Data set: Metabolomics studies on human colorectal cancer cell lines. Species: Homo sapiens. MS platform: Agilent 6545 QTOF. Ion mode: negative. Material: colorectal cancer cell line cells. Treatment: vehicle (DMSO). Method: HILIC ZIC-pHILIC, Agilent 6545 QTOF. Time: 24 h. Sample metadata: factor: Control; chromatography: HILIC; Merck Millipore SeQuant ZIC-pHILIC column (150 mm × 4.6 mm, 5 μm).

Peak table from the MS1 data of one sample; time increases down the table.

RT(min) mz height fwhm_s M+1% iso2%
15.84 372.051 4.1e3 20 - -
15.84 427.999 2.2e3 22 - -
15.85 370.042 2.8e3 20 - -
15.86 269.015 4.7e3 17 - -
15.86 154.037 4.4e3 57 - -
15.86 282.065 2.6e3 5 - -
15.86 267.037 2.5e3 12 - -
15.86 634.071 2.1e3 31 - -
15.87 291.085 1.0e4 18 - -
15.87 348.889 9.3e3 24 - -
15.87 1009.159 2.8e3 12 - -
15.87 247.449 2.1e3 5 - -
15.88 377.155 2.7e3 18 - -
15.88 1031.141 2.7e3 11 60 -
15.89 267.018 3.2e3 18 - -
15.89 331.000 3.0e3 54 - -
15.89 171.832 2.9e3 32 - -
15.90 369.063 8.3e3 21 - -
15.90 382.179 3.5e3 16 - -
15.90 156.946 2.2e3 9 - -
15.92 383.197 5.0e3 19 - -
15.92 290.087 3.4e3 10 - -
15.92 269.034 2.6e3 7 - -
15.92 447.018 2.4e3 20 - -
15.92 285.044 2.3e3 19 - -
15.92 526.056 2.2e3 7 - -
15.92 190.998 2.2e3 117 - -
15.92 363.022 2.1e3 21 - -
15.93 383.175 9.6e3 18 - -
15.93 190.031 6.6e3 331 - -
15.93 290.068 5.7e3 19 - -
15.93 168.059 4.0e3 22 - -
15.93 213.088 3.3e3 19 - -
15.94 123.902 3.5e3 42 - -
15.94 326.051 2.8e3 16 - -
15.94 576.025 2.7e3 3 - -
15.94 700.075 2.1e3 13 - -
15.95 168.043 7.5e3 20 - -
15.95 235.007 3.5e3 95 - -
15.95 222.082 3.5e3 18 - -
